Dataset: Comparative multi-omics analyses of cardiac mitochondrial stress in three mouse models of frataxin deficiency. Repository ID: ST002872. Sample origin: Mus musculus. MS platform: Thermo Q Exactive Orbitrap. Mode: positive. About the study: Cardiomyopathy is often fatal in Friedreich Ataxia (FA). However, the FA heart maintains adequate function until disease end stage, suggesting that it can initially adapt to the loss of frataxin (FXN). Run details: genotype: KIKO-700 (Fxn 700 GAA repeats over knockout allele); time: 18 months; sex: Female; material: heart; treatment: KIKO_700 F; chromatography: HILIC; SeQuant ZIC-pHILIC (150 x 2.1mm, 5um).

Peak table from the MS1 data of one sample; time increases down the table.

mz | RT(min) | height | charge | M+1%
218.156 | 5.98 | 6.1e4 | - | -
259.190 | 5.98 | 2.9e4 | - | -
147.114 | 5.98 | 2.9e4 | - | -
102.128 | 6.01 | 3.5e5 | - | -
219.137 | 6.01 | 2.1e5 | - | -
159.065 | 6.01 | 1.5e5 | - | -
83.063 | 6.01 | 4.4e4 | - | -
390.076 | 6.01 | 4.3e4 | - | -
148.097 | 6.01 | 3.9e4 | - | -
198.168 | 6.01 | 3.5e4 | - | -
108.081 | 6.01 | 2.9e4 | - | -
425.048 | 6.01 | 2.9e4 | - | -
196.108 | 6.01 | 2.7e4 | - | -
141.102 | 6.01 | 2.7e4 | - | -
270.170 | 6.03 | 1.8e5 | - | -
144.102 | 6.03 | 1.2e5 | - | -
100.112 | 6.03 | 9.9e4 | - | -
181.047 | 6.03 | 4.0e4 | - | -
165.066 | 6.03 | 3.3e4 | - | -
256.095 | 6.03 | 3.1e4 | - | -
186.099 | 6.03 | 3.1e4 | - | -
349.049 | 6.03 | 3.1e4 | - | -
208.081 | 6.03 | 3.0e4 | - | -
87.044 | 6.05 | 7.5e4 | - | -
406.053 | 6.05 | 5.1e4 | - | -
212.075 | 6.05 | 4.5e4 | - | -
568.120 | 6.05 | 4.2e4 | - | -
431.052 | 6.05 | 3.9e4 | - | -
612.070 | 6.05 | 3.8e4 | - | -
342.238 | 6.05 | 3.8e4 | - | -
327.015 | 6.05 | 3.5e4 | - | -
374.018 | 6.05 | 3.3e4 | - | -
384.071 | 6.07 | 2.1e5 | 1 | 13
289.041 | 6.07 | 1.5e5 | - | -
327.067 | 6.07 | 1.3e5 | - | -
218.125 | 6.07 | 1.1e5 | - | -
343.045 | 6.07 | 7.0e4 | - | -
218.118 | 6.07 | 4.4e4 | - | -
771.162 | 6.07 | 3.9e4 | - | -
169.097 | 6.07 | 3.5e4 | - | -
760.220 | 6.07 | 3.3e4 | - | -
103.131 | 6.07 | 3.2e4 | - | -
357.133 | 6.07 | 3.0e4 | - | -
270.112 | 6.07 | 2.9e4 | - | -
303.227 | 6.07 | 2.9e4 | - | -
163.123 | 6.07 | 2.9e4 | - | -
447.029 | 6.07 | 2.9e4 | - | -
360.027 | 6.07 | 2.7e4 | - | -
409.028 | 6.07 | 2.7e4 | - | -
170.096 | 6.09 | 8.9e4 | - | -
147.115 | 6.09 | 4.3e4 | - | -
148.122 | 6.09 | 3.9e4 | - | -
70.064 | 6.09 | 3.5e4 | - | -
585.051 | 6.09 | 3.1e4 | - | -
193.144 | 6.09 | 3.0e4 | - | -
325.017 | 6.11 | 1.1e5 | - | -
180.099 | 6.11 | 9.0e4 | - | -
263.136 | 6.11 | 8.2e4 | - | -
72.080 | 6.11 | 6.3e4 | - | -
215.139 | 6.11 | 5.7e4 | - | -
188.035 | 6.11 | 4.9e4 | - | -
113.035 | 6.11 | 4.1e4 | - | -
152.057 | 6.11 | 3.4e4 | - | -
267.058 | 6.11 | 3.3e4 | - | -
203.126 | 6.11 | 3.3e4 | - | -
153.077 | 6.11 | 3.2e4 | - | -
368.094 | 6.13 | 1.1e5 | 1 | 27
387.046 | 6.13 | 7.9e4 | - | -
386.265 | 6.13 | 6.4e4 | - | -
172.170 | 6.13 | 5.7e4 | - | -
226.083 | 6.13 | 5.0e4 | - | -
242.151 | 6.13 | 4.8e4 | - | -
373.322 | 6.13 | 3.3e4 | - | -
136.039 | 6.13 | 3.0e4 | - | -
117.102 | 6.15 | 1.1e5 | - | -
229.177 | 6.15 | 1.0e5 | - | -
446.286 | 6.15 | 7.2e4 | - | -
199.108 | 6.15 | 6.0e4 | - | -
374.265 | 6.15 | 5.4e4 | - | -
192.087 | 6.15 | 4.2e4 | - | -
685.203 | 6.15 | 3.4e4 | - | -
220.118 | 6.15 | 2.9e4 | - | -
294.228 | 6.15 | 2.8e4 | - | -
469.302 | 6.18 | 1.0e5 | - | -
134.060 | 6.18 | 8.8e4 | - | -
220.133 | 6.18 | 4.6e4 | - | -
121.040 | 6.18 | 4.4e4 | - | -
479.284 | 6.18 | 3.8e4 | - | -
328.070 | 6.18 | 3.3e4 | - | -
832.238 | 6.18 | 2.9e4 | - | -
234.133 | 6.18 | 2.8e4 | - | -
175.045 | 6.20 | 2.4e5 | 1 | 8
229.173 | 6.20 | 2.3e5 | - | -
150.091 | 6.20 | 7.8e4 | - | -
181.015 | 6.20 | 6.1e4 | - | -
342.155 | 6.20 | 5.5e4 | - | -
281.030 | 6.20 | 4.3e4 | - | -
197.009 | 6.20 | 3.4e4 | - | -
232.049 | 6.22 | 2.8e5 | 1 | 13
139.050 | 6.22 | 1.8e5 | - | -
225.030 | 6.22 | 1.5e5 | - | -
72.080 | 6.22 | 1.2e5 | - | -
368.149 | 6.22 | 7.1e4 | - | -
197.027 | 6.22 | 4.4e4 | - | -
352.172 | 6.22 | 4.4e4 | - | -
125.083 | 6.22 | 3.9e4 | - | -
218.069 | 6.22 | 3.6e4 | - | -
235.023 | 6.22 | 3.3e4 | - | -
142.086 | 6.24 | 1.6e5 | - | -
216.072 | 6.24 | 1.5e5 | - | -
70.065 | 6.24 | 1.1e5 | - | -
191.023 | 6.24 | 9.9e4 | - | -
162.128 | 6.24 | 6.1e4 | - | -
292.163 | 6.24 | 3.8e4 | - | -
213.004 | 6.24 | 3.5e4 | - | -
140.070 | 6.24 | 3.2e4 | - | -
119.035 | 6.26 | 5.2e4 | - | -
177.043 | 6.26 | 4.1e4 | - | -
759.222 | 6.26 | 4.0e4 | - | -
259.190 | 6.26 | 3.9e4 | - | -
210.112 | 6.26 | 3.6e4 | - | -
137.040 | 6.28 | 2.3e5 | - | -
139.050 | 6.28 | 2.0e5 | - | -
229.136 | 6.28 | 1.9e5 | - | -
182.104 | 6.28 | 1.2e5 | - | -
308.170 | 6.28 | 9.8e4 | - | -
207.081 | 6.28 | 7.7e4 | - | -
137.037 | 6.28 | 5.1e4 | - | -
434.196 | 6.28 | 4.5e4 | - | -
139.053 | 6.28 | 4.1e4 | - | -
170.081 | 6.28 | 3.9e4 | - | -
183.010 | 6.28 | 3.1e4 | - | -
229.170 | 6.30 | 3.3e5 | - | -
267.111 | 6.30 | 1.5e5 | - | -
166.123 | 6.30 | 1.3e5 | - | -
137.053 | 6.30 | 1.1e5 | - | -
139.123 | 6.30 | 7.3e4 | - | -
160.062 | 6.30 | 6.3e4 | - | -
311.084 | 6.30 | 6.0e4 | - | -
202.992 | 6.30 | 5.4e4 | - | -
239.019 | 6.30 | 4.8e4 | - | -
159.020 | 6.30 | 4.6e4 | - | -
150.077 | 6.30 | 4.0e4 | - | -
323.040 | 6.30 | 3.8e4 | - | -
157.097 | 6.30 | 3.8e4 | - | -
137.051 | 6.32 | 2.0e5 | - | -
260.063 | 6.32 | 1.4e5 | - | -
154.072 | 6.32 | 1.2e5 | - | -
204.123 | 6.32 | 9.7e4 | - | -
209.102 | 6.32 | 5.4e4 | - | -
190.050 | 6.32 | 4.0e4 | - | -
137.041 | 6.34 | 2.1e5 | - | -
137.039 | 6.34 | 9.7e4 | - | -
177.000 | 6.34 | 8.0e4 | - | -
201.052 | 6.34 | 4.8e4 | - | -
222.037 | 6.37 | 6.9e4 | - | -
317.048 | 6.37 | 4.8e4 | - | -
296.063 | 6.37 | 3.4e4 | - | -
153.139 | 6.37 | 3.3e4 | - | -
279.069 | 6.39 | 2.3e5 | 1 | 17
196.064 | 6.39 | 1.1e5 | - | -
317.017 | 6.39 | 7.8e4 | - | -
298.022 | 6.39 | 7.4e4 | - | -
224.038 | 6.39 | 4.6e4 | - | -
218.045 | 6.39 | 3.2e4 | - | -
320.041 | 6.39 | 2.9e4 | - | -
107.070 | 6.39 | 2.7e4 | - | -
371.053 | 6.41 | 2.0e5 | - | -
160.025 | 6.41 | 1.2e5 | - | -
374.027 | 6.41 | 1.1e5 | - | -
355.075 | 6.41 | 1.0e5 | - | -
311.040 | 6.41 | 6.9e4 | - | -
347.008 | 6.41 | 5.4e4 | - | -
196.984 | 6.41 | 3.7e4 | - | -
127.123 | 6.41 | 3.7e4 | - | -
358.049 | 6.41 | 3.3e4 | - | -
380.044 | 6.41 | 2.8e4 | - | -
137.042 | 6.43 | 2.2e5 | - | -
295.047 | 6.43 | 2.0e5 | - | -
235.014 | 6.43 | 1.1e5 | - | -
192.105 | 6.43 | 7.5e4 | - | -
159.023 | 6.43 | 6.3e4 | - | -
244.006 | 6.43 | 6.0e4 | - | -
282.043 | 6.43 | 5.2e4 | - | -
240.109 | 6.43 | 4.1e4 | - | -
393.034 | 6.43 | 3.9e4 | - | -
195.099 | 6.45 | 2.3e5 | - | -
279.015 | 6.45 | 1.0e5 | - | -
231.084 | 6.45 | 7.3e4 | - | -
281.066 | 6.45 | 2.9e4 | - | -
271.002 | 6.47 | 7.7e4 | - | -
139.098 | 6.47 | 6.4e4 | - | -
228.058 | 6.47 | 4.6e4 | - | -
205.040 | 6.47 | 3.9e4 | - | -
126.022 | 6.47 | 3.5e4 | - | -
373.322 | 6.47 | 3.3e4 | - | -
176.533 | 6.47 | 3.1e4 | - | -
127.061 | 6.47 | 2.8e4 | - | -
251.996 | 6.47 | 2.7e4 | - | -
210.149 | 6.49 | 1.6e5 | 1 | 19
159.008 | 6.49 | 7.0e4 | - | -
122.547 | 6.49 | 6.4e4 | - | -
157.109 | 6.49 | 3.4e4 | - | -
111.092 | 6.49 | 3.2e4 | - | -
102.034 | 6.49 | 3.1e4 | - | -
178.086 | 6.52 | 3.5e5 | 1 | 11
191.082 | 6.52 | 4.5e4 | - | -
319.991 | 6.52 | 3.6e4 | - | -
74.071 | 6.52 | 3.3e4 | - | -
183.073 | 6.52 | 3.1e4 | - | -
121.072 | 6.52 | 2.8e4 | - | -
225.083 | 6.54 | 3.5e5 | 1 | 11
182.081 | 6.54 | 3.1e5 | - | -
102.066 | 6.54 | 2.5e5 | - | -
244.089 | 6.54 | 2.1e5 | 1 | 15
219.040 | 6.54 | 2.0e5 | - | -
265.139 | 6.54 | 8.9e4 | - | -
247.064 | 6.54 | 5.4e4 | - | -
114.128 | 6.54 | 4.8e4 | - | -
238.020 | 6.54 | 4.2e4 | - | -
184.068 | 6.54 | 4.2e4 | - | -
260.055 | 6.54 | 3.2e4 | - | -
300.035 | 6.54 | 2.8e4 | - | -
194.996 | 6.54 | 2.7e4 | - | -
244.035 | 6.56 | 1.4e5 | - | -
236.022 | 6.56 | 1.1e5 | - | -
220.045 | 6.56 | 7.4e4 | - | -
239.051 | 6.56 | 4.9e4 | - | -
258.025 | 6.56 | 3.2e4 | - | -
114.070 | 6.56 | 3.2e4 | - | -
206.037 | 6.56 | 3.0e4 | - | -
138.091 | 6.56 | 2.9e4 | - | -
260.067 | 6.58 | 1.1e5 | - | -
217.016 | 6.58 | 6.2e4 | - | -
203.009 | 6.58 | 5.8e4 | - | -
250.080 | 6.58 | 4.3e4 | - | -
200.045 | 6.58 | 3.8e4 | - | -
263.041 | 6.58 | 3.1e4 | - | -
143.030 | 6.58 | 2.7e4 | - | -
202.079 | 6.58 | 2.7e4 | - | -
228.098 | 6.60 | 7.5e4 | - | -
181.039 | 6.60 | 7.4e4 | - | -
241.011 | 6.60 | 5.6e4 | - | -
165.062 | 6.60 | 4.4e4 | - | -
183.085 | 6.60 | 3.5e4 | - | -
207.124 | 6.60 | 3.3e4 | - | -
134.071 | 6.60 | 3.1e4 | - | -
222.016 | 6.60 | 2.7e4 | - | -
200.128 | 6.62 | 1.1e5 | - | -
225.034 | 6.62 | 7.4e4 | - | -
119.060 | 6.62 | 3.5e4 | - | -
126.091 | 6.62 | 2.6e4 | - | -
120.102 | 6.65 | 1.4e5 | - | -
182.058 | 6.65 | 4.9e4 | - | -
140.071 | 6.65 | 4.5e4 | - | -
222.043 | 6.65 | 3.2e4 | - | -
112.051 | 6.67 | 2.3e5 | - | -
122.096 | 6.67 | 1.4e5 | - | -
128.954 | 6.67 | 1.3e5 | - | -
247.004 | 6.67 | 9.2e4 | - | -
145.100 | 6.67 | 8.0e4 | - | -
176.092 | 6.67 | 7.8e4 | - | -
148.060 | 6.67 | 6.9e4 | - | -
84.081 | 6.67 | 6.2e4 | - | -
164.107 | 6.67 | 5.2e4 | - | -
190.123 | 6.67 | 4.0e4 | - | -
156.102 | 6.67 | 3.2e4 | - | -
207.018 | 6.67 | 3.1e4 | - | -
122.060 | 6.67 | 2.9e4 | - | -
294.227 | 6.67 | 2.7e4 | - | -
180.102 | 6.69 | 6.8e4 | - | -
208.133 | 6.69 | 4.8e4 | - | -
222.149 | 6.69 | 4.5e4 | - | -
186.995 | 6.69 | 4.2e4 | - | -
268.998 | 6.69 | 3.9e4 | - | -
329.006 | 6.69 | 3.5e4 | - | -
330.091 | 6.69 | 3.2e4 | - | -
244.111 | 6.69 | 3.1e4 | - | -
274.140 | 6.69 | 2.7e4 | - | -
144.107 | 6.71 | 8.4e4 | - | -
186.099 | 6.71 | 6.0e4 | - | -
169.061 | 6.71 | 3.5e4 | - | -
187.108 | 6.71 | 3.2e4 | - | -
218.154 | 6.71 | 2.8e4 | - | -
80.948 | 6.71 | 2.7e4 | - | -
194.102 | 6.73 | 2.8e5 | 1 | 7
203.223 | 6.73 | 5.5e4 | - | -
154.061 | 6.73 | 4.3e4 | - | -
293.054 | 6.73 | 4.3e4 | - | -
364.016 | 6.73 | 4.1e4 | - | -
245.059 | 6.73 | 3.8e4 | - | -
180.066 | 6.73 | 3.3e4 | - | -
165.102 | 6.73 | 3.2e4 | - | -
216.134 | 6.73 | 3.2e4 | - | -
297.991 | 6.73 | 3.1e4 | - | -
238.987 | 6.73 | 2.8e4 | - | -
141.066 | 6.75 | 1.2e5 | - | -
166.081 | 6.75 | 8.2e4 | - | -
256.097 | 6.75 | 6.6e4 | - | -
210.112 | 6.75 | 6.0e4 | - | -
328.223 | 6.75 | 5.8e4 | - | -
255.091 | 6.75 | 4.0e4 | - | -
140.070 | 6.75 | 3.5e4 | - | -
179.054 | 6.75 | 3.4e4 | - | -
181.020 | 6.75 | 3.0e4 | - | -
164.092 | 6.77 | 1.8e5 | - | -
207.113 | 6.77 | 1.7e5 | - | -
137.065 | 6.77 | 1.3e5 | - | -
327.063 | 6.77 | 9.7e4 | - | -
107.967 | 6.77 | 7.3e4 | - | -
103.054 | 6.77 | 6.3e4 | - | -
103.087 | 6.77 | 5.6e4 | - | -
137.059 | 6.77 | 5.0e4 | - | -
83.063 | 6.77 | 3.8e4 | - | -
114.070 | 6.77 | 3.2e4 | - | -
393.297 | 6.77 | 2.8e4 | - | -
144.081 | 6.80 | 2.0e5 | 1 | 14
264.054 | 6.80 | 1.6e5 | - | -
185.092 | 6.80 | 1.4e5 | - | -
215.223 | 6.80 | 7.7e4 | - | -
190.086 | 6.80 | 7.6e4 | - | -
179.994 | 6.80 | 5.7e4 | - | -
270.058 | 6.80 | 5.6e4 | - | -
167.084 | 6.80 | 3.6e4 | - | -
177.066 | 6.80 | 3.2e4 | - | -
304.223 | 6.82 | 2.8e5 | - | -
210.050 | 6.82 | 2.7e5 | 1 | 11
118.065 | 6.82 | 2.0e5 | - | -
289.103 | 6.82 | 1.8e5 | 1 | 19
98.058 | 6.82 | 1.4e5 | - | -
311.085 | 6.82 | 1.2e5 | 1 | 23
305.081 | 6.82 | 9.3e4 | - | -
134.129 | 6.82 | 6.4e4 | - | -
391.094 | 6.82 | 6.4e4 | - | -
192.102 | 6.82 | 6.3e4 | - | -
152.141 | 6.82 | 5.9e4 | - | -
410.139 | 6.82 | 5.0e4 | - | -
148.982 | 6.82 | 5.0e4 | - | -
237.087 | 6.82 | 4.3e4 | - | -
131.049 | 6.82 | 4.1e4 | - | -
83.058 | 6.82 | 4.0e4 | - | -
290.207 | 6.82 | 3.6e4 | - | -
146.980 | 6.82 | 3.2e4 | - | -
428.048 | 6.82 | 3.1e4 | - | -
266.006 | 6.82 | 3.0e4 | - | -
149.107 | 6.82 | 2.8e4 | - | -
172.076 | 6.82 | 2.7e4 | - | -
148.076 | 6.82 | 2.7e4 | - | -
85.028 | 6.84 | 1.3e5 | - | -
262.982 | 6.84 | 1.2e5 | - | -
286.036 | 6.84 | 1.1e5 | - | -
199.001 | 6.84 | 7.7e4 | - | -
368.039 | 6.84 | 6.5e4 | - | -
330.037 | 6.84 | 6.4e4 | - | -
352.062 | 6.84 | 6.2e4 | - | -
224.088 | 6.84 | 5.9e4 | - | -
148.994 | 6.84 | 4.1e4 | - | -
150.078 | 6.84 | 3.4e4 | - | -
265.995 | 6.84 | 3.2e4 | - | -
286.086 | 6.86 | 1.2e5 | - | -
149.060 | 6.86 | 8.1e4 | - | -
153.102 | 6.86 | 5.1e4 | - | -
304.008 | 6.86 | 4.9e4 | - | -
112.076 | 6.86 | 4.2e4 | - | -
96.056 | 6.86 | 3.3e4 | - | -
225.030 | 6.88 | 1.7e5 | - | -
185.165 | 6.88 | 9.4e4 | - | -
214.091 | 6.88 | 7.7e4 | - | -
154.050 | 6.88 | 5.5e4 | - | -
176.107 | 6.88 | 5.4e4 | - | -
263.031 | 6.88 | 5.1e4 | - | -
240.065 | 6.88 | 4.9e4 | - | -
196.035 | 6.88 | 4.5e4 | - | -
116.107 | 6.90 | 2.0e5 | - | -
207.081 | 6.90 | 9.9e4 | - | -
184.003 | 6.90 | 6.7e4 | - | -
209.052 | 6.90 | 6.2e4 | - | -
155.118 | 6.90 | 6.1e4 | - | -
379.994 | 6.90 | 5.3e4 | - | -
208.057 | 6.92 | 8.1e4 | - | -
180.978 | 6.92 | 6.8e4 | - | -
394.063 | 6.92 | 3.4e4 | - | -
140.034 | 6.94 | 7.5e4 | - | -
354.285 | 6.94 | 7.3e4 | - | -
152.057 | 6.94 | 3.6e4 | - | -
308.108 | 6.97 | 9.6e4 | - | -
429.221 | 6.97 | 8.7e4 | - | -
106.086 | 6.97 | 8.0e4 | - | -
257.117 | 6.97 | 6.1e4 | - | -
162.112 | 6.97 | 4.8e4 | - | -
297.007 | 6.97 | 3.3e4 | - | -
153.077 | 6.97 | 3.3e4 | - | -
328.142 | 6.97 | 3.2e4 | - | -
343.117 | 6.99 | 2.9e5 | 1 | 9
293.079 | 6.99 | 2.6e5 | - | -
176.066 | 6.99 | 1.9e5 | - | -
102.091 | 6.99 | 1.4e5 | - | -
132.097 | 6.99 | 1.4e5 | - | -
204.832 | 6.99 | 1.0e5 | - | -
318.078 | 6.99 | 9.6e4 | - | -
